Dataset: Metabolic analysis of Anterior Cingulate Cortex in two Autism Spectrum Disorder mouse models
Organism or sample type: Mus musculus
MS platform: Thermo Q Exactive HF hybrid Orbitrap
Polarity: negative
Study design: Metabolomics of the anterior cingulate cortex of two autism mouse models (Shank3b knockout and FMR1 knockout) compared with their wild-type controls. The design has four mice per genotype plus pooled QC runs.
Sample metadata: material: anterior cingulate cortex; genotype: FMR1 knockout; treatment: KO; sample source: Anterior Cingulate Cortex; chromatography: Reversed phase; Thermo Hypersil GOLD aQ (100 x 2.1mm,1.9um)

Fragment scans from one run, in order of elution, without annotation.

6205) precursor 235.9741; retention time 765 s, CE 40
59.0140 | 1000
191.9845 | 81
235.9739 | 49

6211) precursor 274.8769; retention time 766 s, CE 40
101.1195 | 83
101.1382 | 93
102.9597 | 88
129.0217 | 197
130.0178 | 573
131.0142 | 237
142.9255 | 1000
144.0338 | 245
167.1924 | 102
231.0501 | 262
242.8509 | 315
260.8618 | 322

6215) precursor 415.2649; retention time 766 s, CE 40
104.0595 | 245
120.0127 | 1000
151.0213 | 256
239.7735 | 231

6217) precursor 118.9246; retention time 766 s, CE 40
99.9259 | 21
101.9241 | 39
101.9308 | 8
102.9304 | 6
118.9246 | 1000

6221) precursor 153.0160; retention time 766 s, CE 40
86.9989 | 49
125.1385 | 57
133.0097 | 1000
153.0164 | 146

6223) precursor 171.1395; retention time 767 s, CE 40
171.0202 | 19
171.1057 | 38
171.1394 | 1000
171.1750 | 17

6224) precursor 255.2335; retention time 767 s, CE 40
220.0392 | 6
255.2337 | 1000

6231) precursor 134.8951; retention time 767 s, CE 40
86.1033 | 5
99.9261 | 58
117.9187 | 7
134.8950 | 1000

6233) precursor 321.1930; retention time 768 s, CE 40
74.9909 | 38
76.9704 | 401
93.0017 | 14
94.9810 | 84
134.9942 | 37
136.9735 | 22
142.9255 | 18
149.0102 | 17
150.9896 | 80
152.9689 | 30
175.0215 | 15
276.9445 | 13
287.1519 | 58
302.2842 | 18
303.1819 | 437
304.1844 | 21
305.1624 | 71
321.1929 | 1000

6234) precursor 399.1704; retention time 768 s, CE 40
154.9479 | 1000
172.9581 | 74
399.1721 | 89

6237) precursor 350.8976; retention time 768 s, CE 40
75.0314 | 46
96.9599 | 43
100.8744 | 40
169.9652 | 50
178.0608 | 40
209.0149 | 42
219.0273 | 96
270.9326 | 86
302.2852 | 104
306.9074 | 1000
350.9013 | 44

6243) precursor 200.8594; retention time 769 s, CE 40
99.9261 | 1000
100.9262 | 38
200.8597 | 672

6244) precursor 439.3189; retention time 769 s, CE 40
59.0140 | 1000
86.1093 | 123
162.9880 | 141
171.8155 | 140
172.9569 | 149
243.2334 | 132
302.2848 | 263
348.2940 | 135
379.2943 | 328

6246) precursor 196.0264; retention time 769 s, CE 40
57.9188 | 280
132.0131 | 1000
133.0096 | 954
176.0201 | 776
178.0160 | 429

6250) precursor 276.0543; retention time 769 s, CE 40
54.9775 | 70
80.9658 | 72
130.0176 | 640
131.0140 | 1000
142.9257 | 118
144.0335 | 280
145.0297 | 317
232.0473 | 275
233.0426 | 86
241.9920 | 78
243.8512 | 116
276.0546 | 478

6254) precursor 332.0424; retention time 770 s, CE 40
134.1500 | 203
142.9253 | 1000
162.9118 | 240
292.9235 | 251
302.2992 | 295
314.0287 | 366
332.0414 | 693

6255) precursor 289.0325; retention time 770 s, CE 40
52.1610 | 102
54.6334 | 114
60.4421 | 113
79.6897 | 109
81.2137 | 117
132.7435 | 116
137.7735 | 108
142.2462 | 139
142.9251 | 214
289.0326 | 1000

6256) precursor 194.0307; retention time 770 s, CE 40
52.9833 | 478
59.0140 | 560
98.8852 | 494
123.1059 | 554
130.0170 | 1000
134.1603 | 466
151.9206 | 490
176.0202 | 513
176.8963 | 555

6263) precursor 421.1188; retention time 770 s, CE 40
112.3955 | 240
121.5822 | 263
193.3849 | 285
222.9751 | 274
421.1193 | 1000

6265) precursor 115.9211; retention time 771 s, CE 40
99.9261 | 398
115.9210 | 1000

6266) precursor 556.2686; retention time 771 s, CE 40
51.0035 | 449
78.9590 | 587
302.2917 | 1000
313.2425 | 454
556.2721 | 433

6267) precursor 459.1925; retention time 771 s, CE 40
93.8850 | 525
129.9075 | 526
141.0242 | 460
175.1748 | 562
302.2834 | 1000
307.3130 | 588

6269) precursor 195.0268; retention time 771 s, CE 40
59.0140 | 424
67.0529 | 377
103.9767 | 379
131.0147 | 726
132.0135 | 1000

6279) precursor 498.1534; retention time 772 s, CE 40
156.1328 | 454
302.2672 | 546
302.3015 | 837
456.1399 | 1000

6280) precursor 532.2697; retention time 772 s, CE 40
129.9141 | 846
172.9652 | 892
212.1970 | 850
278.0339 | 838
302.2926 | 899
449.8526 | 781
532.2695 | 1000

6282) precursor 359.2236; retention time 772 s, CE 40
54.0284 | 428
94.9548 | 495
109.1360 | 562
142.9250 | 1000
302.3020 | 744
359.2206 | 521

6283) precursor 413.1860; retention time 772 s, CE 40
154.9479 | 228
168.9635 | 1000
202.9693 | 100
210.7949 | 94

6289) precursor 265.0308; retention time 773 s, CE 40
131.0138 | 176
132.0129 | 66
133.0095 | 1000
142.9249 | 69
149.9420 | 45
209.9105 | 43
221.0240 | 217
245.0264 | 46
247.0207 | 49
265.0311 | 236

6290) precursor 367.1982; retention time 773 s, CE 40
142.9251 | 516
209.0127 | 526
256.2989 | 448
302.2991 | 1000

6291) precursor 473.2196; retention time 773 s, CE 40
59.0141 | 902
88.8694 | 223
119.8367 | 235
172.9379 | 251
302.2946 | 1000
